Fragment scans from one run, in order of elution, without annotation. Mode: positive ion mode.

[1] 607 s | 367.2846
349.2753 (28), 331.2634 (100), 313.2521 (57), 301.2529 (49), 187.1482 (31), 185.1323 (34), 179.1444 (22), 173.1327 (61), 161.1326 (43), 159.1168 (37), 157.1021 (23), 145.1014 (33), 131.0855 (31), 121.1017 (25), 119.0859 (32), 109.1015 (33), 107.0862 (22), 105.0699 (40), 99.1169 (38), 95.0858 (36), 93.0703 (25), 81.0704 (25)

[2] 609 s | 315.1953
315.1950 (100), 297.1849 (44), 269.1903 (11), 253.1945 (5), 251.1799 (4), 241.1953 (5), 229.1955 (54), 227.1438 (9), 213.1287 (8), 199.1119 (9), 187.1121 (99), 173.1329 (9), 171.1169 (5), 159.1169 (5), 145.1013 (5), 145.0653 (4), 131.0857 (5), 119.0856 (5), 109.1013 (4), 107.0858 (6), 95.0857 (5), 81.0701 (4)

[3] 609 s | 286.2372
286.2389 (6), 174.1128 (14), 156.1022 (100), 128.1071 (46)

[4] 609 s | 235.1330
235.1330 (43), 217.1228 (100), 189.1644 (4), 189.1278 (3), 188.0838 (3), 179.0708 (8), 175.1484 (5), 175.1121 (8), 175.0756 (13), 147.1168 (4), 147.0805 (5), 133.1013 (4), 133.0652 (4), 119.0858 (6), 105.0700 (5), 95.0855 (3)

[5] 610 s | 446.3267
446.3279 (66), 431.0972 (6), 428.3170 (41), 410.3078 (11), 228.1602 (17), 210.1494 (20), 98.0966 (100)

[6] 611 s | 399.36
296.2946 (100), 86.0319 (4), 85.0286 (22)

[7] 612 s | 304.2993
304.2997 (100), 212.2376 (23), 91.0544 (40)

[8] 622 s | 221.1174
221.1176 (69), 203.1069 (21), 193.1225 (4), 179.1069 (58), 175.1120 (24), 165.0549 (76), 161.0964 (100), 137.0599 (12), 133.1014 (5)

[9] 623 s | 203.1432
203.1434 (100), 185.1328 (29), 170.1093 (11), 161.1326 (3), 161.0964 (2), 159.1171 (1), 157.1015 (5), 143.0857 (1), 133.1013 (1), 119.0857 (3)

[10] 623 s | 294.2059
221.1178 (100), 203.1069 (48), 179.1075 (5), 175.1118 (7), 165.0550 (23), 161.0965 (34), 149.0235 (4)

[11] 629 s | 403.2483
403.2475 (19), 385.2375 (14), 229.1589 (9), 213.1117 (11), 195.1017 (16), 177.0913 (17), 169.0862 (36), 161.1328 (49), 151.0757 (20), 149.0964 (16), 137.0963 (22), 133.1013 (100), 131.0858 (14), 123.0806 (12), 119.0857 (21), 109.1014 (16), 107.0857 (20), 105.0700 (23), 95.0857 (73), 93.0701 (10), 91.0543 (10), 79.0546 (10)

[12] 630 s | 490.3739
490.3745 (95), 132.1021 (19), 104.1071 (100), 86.0967 (3)

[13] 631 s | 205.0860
154.9903 (12), 149.0236 (100), 131.9744 (34), 121.1010 (4), 121.0289 (3), 113.9639 (60)

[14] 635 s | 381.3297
381.3303 (100), 365.2992 (4), 363.3201 (7), 347.2896 (3), 345.2736 (1), 321.2045 (1), 147.1173 (1), 147.0226 (1), 145.0430 (16), 133.1013 (1), 131.0272 (2), 129.0480 (12), 121.1003 (1), 113.0168 (1), 109.1015 (1), 107.0854 (1), 95.0855 (1), 93.0696 (1), 81.0702 (1)

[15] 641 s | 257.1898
257.1903 (53), 229.1953 (9), 215.1799 (22), 201.1276 (18), 199.1482 (8), 187.1484 (11), 173.1327 (100), 173.0970 (9), 171.1171 (16), 161.1327 (16), 159.1171 (15), 145.1014 (33), 135.1170 (41), 133.1014 (40), 131.0857 (48), 125.0963 (12), 123.0806 (23), 121.1013 (10), 119.0858 (10), 107.0856 (13), 105.0700 (21), 95.0856 (15)

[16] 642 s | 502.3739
485.3483 (29), 447.3467 (4), 359.2070 (50), 335.2589 (5), 315.1800 (5), 291.2318 (38), 271.1537 (7), 247.2056 (20), 209.1172 (15), 191.1070 (4), 177.1126 (20), 165.0912 (44), 163.1120 (7), 149.0958 (7), 147.0809 (13), 135.0805 (4), 133.0861 (73), 121.0649 (54), 93.0699 (7), 89.0598 (100), 87.0444 (7), 85.1013 (24)

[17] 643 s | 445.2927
445.2963 (100), 351.3810 (5), 322.1963 (4), 217.8981 (4), 173.1326 (4), 159.1165 (5), 157.1011 (5), 141.1879 (4), 135.1174 (5), 135.0807 (4), 119.0938 (4), 115.0214 (3), 109.1013 (8), 107.0861 (3), 97.0076 (4), 96.0137 (4), 95.0858 (5), 93.0701 (7), 85.0650 (5), 81.0700 (6)

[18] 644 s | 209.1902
209.1903 (100), 191.1429 (1), 153.1277 (3), 150.0665 (2), 149.1329 (1), 135.9701 (2), 135.1170 (3), 125.0962 (3), 121.1014 (3), 117.9599 (3), 111.0806 (27), 109.1015 (4), 107.0857 (4), 97.1014 (2), 97.0650 (11), 95.0856 (7), 93.0700 (6), 85.1016 (2), 83.0859 (3), 83.0493 (2), 81.0703 (5), 79.0545 (2)

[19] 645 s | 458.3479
447.3484 (5), 441.3220 (24), 357.1469 (4), 315.1805 (100), 291.2320 (17), 247.2063 (8), 209.1178 (23), 177.1125 (7), 165.0913 (48), 149.0967 (8), 147.0811 (14), 135.0806 (8), 133.0859 (61), 121.0650 (86), 119.0855 (4), 107.0859 (7), 96.9612 (4), 95.0859 (5), 93.0700 (6), 91.0543 (4), 89.0599 (68), 85.1016 (18)

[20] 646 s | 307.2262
307.2255 (47), 197.1169 (21), 177.1641 (48), 161.1333 (19), 159.1170 (24), 155.0703 (23), 151.1484 (28), 141.0547 (100), 135.1169 (24), 133.1012 (24), 123.1171 (30), 121.1014 (42), 119.0858 (32), 109.1015 (79), 107.0857 (56), 105.0702 (19), 97.1013 (23), 95.0857 (53), 93.0700 (21), 90.9769 (21), 83.0858 (20), 81.0701 (25)

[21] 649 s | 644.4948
627.4644 (7), 257.2478 (7), 221.1389 (6), 213.2216 (3), 177.1126 (21), 133.0861 (62), 117.0910 (10), 89.0599 (100), 87.0443 (7), 85.1015 (20)

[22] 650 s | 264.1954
264.1962 (100), 223.2062 (72), 208.1423 (3), 152.0709 (91), 137.0474 (20)

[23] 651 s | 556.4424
539.4165 (11), 447.3458 (4), 371.2293 (7), 301.2735 (5), 257.2472 (8), 221.1388 (5), 177.1124 (17), 133.0861 (59), 131.0703 (4), 117.0915 (7), 111.1171 (4), 89.0599 (100), 87.0443 (4), 85.1013 (17)

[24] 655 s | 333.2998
151.0967 (51), 133.0861 (20), 122.9786 (4), 107.0704 (6), 89.0599 (100), 85.1014 (43)

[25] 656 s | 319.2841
311.2183 (3), 301.2174 (5), 244.8631 (4), 214.7695 (3), 204.9401 (3), 151.0970 (28), 133.0863 (15), 113.0600 (6), 109.1015 (5), 107.0705 (4), 95.0857 (6), 89.0599 (100), 85.1015 (22)

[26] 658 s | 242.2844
242.2848 (100), 200.2373 (2), 196.7787 (1), 85.1014 (12)

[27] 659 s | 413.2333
413.2337 (100), 301.1080 (50), 242.0950 (31), 188.9829 (14)

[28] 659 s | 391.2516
167.0011 (84), 149.0233 (15), 148.9906 (100), 130.9799 (11), 88.9694 (7)

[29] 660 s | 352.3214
352.3221 (23), 335.2948 (100), 317.2840 (17), 307.2989 (6), 187.1485 (5), 161.1330 (6), 149.1329 (7), 147.1169 (5), 141.1275 (5), 137.1329 (9), 135.1171 (8), 133.1014 (5), 123.1169 (24), 121.1014 (11), 109.1013 (39), 107.0856 (10), 97.1014 (13), 95.0857 (61), 93.0698 (7), 83.0858 (17), 81.0701 (55), 79.0546 (5)

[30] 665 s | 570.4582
553.4301 (16), 371.2294 (7), 271.2622 (4), 221.1389 (3), 177.1124 (24), 133.0861 (60), 117.0911 (4), 97.1014 (3), 89.0599 (100), 87.0441 (3), 85.1015 (16)

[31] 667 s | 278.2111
278.2115 (100), 166.0866 (65), 151.0632 (20)

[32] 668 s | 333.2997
151.0967 (32), 133.0862 (16), 117.0916 (3), 107.0705 (4), 89.0599 (100), 85.1014 (25)

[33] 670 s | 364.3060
319.2848 (28), 179.0917 (11), 161.0814 (5), 151.0968 (84), 133.0862 (29), 107.0703 (4), 89.0599 (100), 85.1014 (29)

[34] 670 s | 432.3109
432.3116 (70), 414.3009 (100), 396.2903 (23), 213.1631 (9), 192.1383 (11), 179.1433 (15), 163.1115 (8), 151.1125 (10), 149.1327 (11), 149.0966 (9), 147.1171 (8), 147.0808 (15), 135.1165 (8), 133.1015 (9), 121.1014 (13), 119.0856 (14), 109.1012 (21), 107.0857 (9), 99.0805 (7), 98.0965 (12), 95.0856 (9), 95.0493 (12)

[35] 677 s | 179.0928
179.0930 (16), 137.0824 (100), 120.0557 (6), 96.0557 (3), 95.0605 (23)

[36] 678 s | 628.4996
611.4737 (6), 447.3475 (5), 329.3057 (7), 177.1124 (21), 133.0862 (50), 117.0912 (9), 97.1015 (7), 89.0599 (100), 87.0443 (6), 85.1014 (19), 83.0857 (3)

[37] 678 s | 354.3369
336.3268 (23), 319.2998 (71), 301.2897 (34), 177.1643 (17), 175.1482 (24), 161.1326 (17), 149.1327 (20), 147.1167 (18), 135.1171 (28), 133.1014 (24), 125.1326 (23), 123.1167 (34), 121.1013 (35), 111.1169 (41), 109.1013 (68), 107.0857 (22), 103.0755 (21), 97.1014 (100), 95.0856 (91), 93.0700 (21), 83.0858 (83), 81.0701 (72)

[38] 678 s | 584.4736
567.4471 (12), 447.3471 (6), 371.2289 (8), 329.3048 (5), 285.2795 (8), 221.1380 (3), 177.1125 (19), 133.0862 (61), 117.0914 (5), 97.1013 (7), 89.0598 (100), 87.0443 (6), 85.1014 (13)

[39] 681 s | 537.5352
537.5347 (7), 299.3054 (20), 282.2790 (100), 281.2950 (29)

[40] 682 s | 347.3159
151.0967 (40), 133.0863 (24), 107.0704 (7), 89.0598 (100), 85.1013 (17)

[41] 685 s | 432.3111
432.3114 (48), 414.3009 (100), 396.2912 (27), 320.2597 (9), 213.1636 (10), 192.1385 (10), 179.1432 (9), 163.1123 (9), 159.1172 (9), 151.1120 (18), 149.1331 (15), 149.0964 (9), 147.1171 (9), 147.0809 (16), 133.1012 (12), 121.1013 (11), 119.0858 (13), 109.1013 (23), 107.0854 (11), 98.0966 (12), 95.0858 (12), 95.0492 (16)

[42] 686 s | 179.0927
179.0932 (17), 161.0823 (4), 138.0661 (3), 137.0824 (100), 120.0559 (7), 110.0714 (4), 96.0556 (3), 95.0605 (24)

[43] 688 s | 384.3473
338.3418 (100), 321.3152 (31), 303.3035 (22), 163.1483 (6), 149.1327 (11), 135.1168 (15), 128.1073 (7), 123.1171 (9), 121.1016 (11), 114.0915 (14), 111.1168 (13), 111.0807 (7), 109.1017 (10), 100.0757 (7), 97.1014 (27), 97.0651 (7), 95.0855 (16), 93.0700 (8), 92.0529 (6), 85.1015 (8), 83.0857 (18), 81.0703 (17)

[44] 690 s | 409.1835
204.0879 (19), 172.1157 (100), 116.0530 (71), 89.0422 (3)

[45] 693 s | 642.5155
625.4807 (5), 468.6512 (3), 299.2951 (7), 177.1119 (19), 133.0861 (48), 117.0909 (5), 89.0599 (100), 85.1013 (22), 83.0860 (3)

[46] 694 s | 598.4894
581.4645 (10), 343.3223 (3), 299.2946 (4), 177.1126 (18), 133.0861 (59), 117.0913 (6), 97.1014 (9), 89.0599 (100), 87.0443 (6), 85.1014 (16)

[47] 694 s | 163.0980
163.0982 (78), 140.0820 (25), 136.0872 (28), 123.0793 (31), 122.0715 (100), 120.0555 (3), 98.0713 (7), 97.0759 (5), 95.0605 (9), 82.0528 (33), 81.0450 (38)

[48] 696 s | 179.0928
179.0932 (17), 137.0824 (100), 120.0558 (6), 110.0712 (3), 96.0559 (4), 95.0605 (22)

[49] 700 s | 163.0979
163.0981 (92), 140.0821 (29), 136.0872 (35), 123.0792 (34), 122.0715 (100), 121.0761 (4), 98.0714 (8), 97.0762 (5), 95.0605 (11), 82.0528 (35), 81.0450 (38), 79.0294 (3)

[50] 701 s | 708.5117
665.4601 (6), 663.4559 (41), 609.3961 (7), 607.3933 (48), 553.3376 (6), 551.3298 (50), 497.2730 (9), 496.2670 (5), 495.2668 (100), 440.2086 (4), 439.2041 (52), 384.1433 (4), 383.1412 (28), 327.0792 (11)

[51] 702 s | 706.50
663.4551 (30), 607.3926 (44), 551.3290 (46), 495.2668 (100), 439.2040 (54), 383.1417 (24), 327.0780 (11)

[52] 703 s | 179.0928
179.0933 (18), 138.0662 (3), 137.0824 (100), 120.0557 (6), 110.0715 (4), 96.0556 (4), 95.0605 (24)

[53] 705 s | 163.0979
163.0981 (86), 140.0820 (29), 136.0872 (32), 123.0793 (30), 122.0715 (100), 121.0762 (3), 98.0716 (8), 97.0762 (6), 95.0607 (11), 82.0528 (33), 81.0450 (40), 79.0293 (4)

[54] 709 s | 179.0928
179.0930 (17), 161.0826 (3), 137.0825 (100), 120.0558 (7), 110.0715 (4), 96.0557 (5), 95.0605 (26)

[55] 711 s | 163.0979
163.0981 (84), 140.0820 (27), 136.0871 (33), 123.0792 (36), 122.0715 (100), 120.0560 (3), 98.0715 (9), 97.0763 (6), 95.0605 (12), 82.0528 (35), 81.0450 (42), 79.0294 (4)

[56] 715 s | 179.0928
179.0931 (18), 161.0822 (3), 137.0824 (100), 120.0558 (7), 110.0714 (3), 96.0558 (3), 95.0605 (22)

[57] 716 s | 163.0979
163.0981 (85), 140.0821 (24), 136.0872 (30), 123.0793 (31), 122.0715 (100), 121.0761 (3), 120.0556 (3), 98.0712 (6), 97.0760 (6), 95.0604 (12), 82.0528 (37), 81.0450 (39), 79.0293 (4)

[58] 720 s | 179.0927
179.0931 (18), 161.0822 (3), 138.0666 (3), 137.0824 (100), 120.0559 (6), 95.0605 (23)

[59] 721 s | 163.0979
163.0981 (79), 140.0821 (27), 136.0871 (31), 123.0793 (32), 122.0715 (100), 121.0760 (4), 98.0715 (6), 97.0762 (6), 95.0605 (11), 82.0528 (38), 81.0450 (39), 79.0294 (4)

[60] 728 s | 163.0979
163.0981 (82), 140.0820 (27), 136.0871 (36), 123.0792 (30), 122.0715 (100), 98.0714 (6), 97.0762 (6), 95.0603 (10), 82.0528 (34), 81.0450 (35), 79.0293 (4)

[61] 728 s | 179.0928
179.0930 (17), 161.0826 (3), 137.0824 (100), 120.0558 (5), 96.0557 (4), 95.0605 (20)

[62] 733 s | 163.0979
163.0981 (90), 140.0821 (26), 136.0871 (43), 123.0792 (32), 122.0715 (100), 121.0761 (4), 120.0558 (4), 98.0714 (7), 97.0761 (6), 95.0605 (14), 82.0528 (35), 81.0450 (39), 79.0293 (5)

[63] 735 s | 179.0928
179.0932 (19), 161.0824 (4), 137.0824 (100), 120.0559 (7), 110.0713 (3), 96.0556 (3), 95.0605 (24)

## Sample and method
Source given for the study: environmental samples
Instrument: Q Exactive
Preparation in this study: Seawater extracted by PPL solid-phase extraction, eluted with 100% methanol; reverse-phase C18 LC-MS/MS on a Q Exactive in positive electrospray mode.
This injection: material: seawater dissolved organic matter; extract: PPL solid-phase extraction, methanol elution; latitude and longitude as deposited: 34.85 N, 121.48 W; method: C18 reverse phase, positive ESI, Q Exactive
Data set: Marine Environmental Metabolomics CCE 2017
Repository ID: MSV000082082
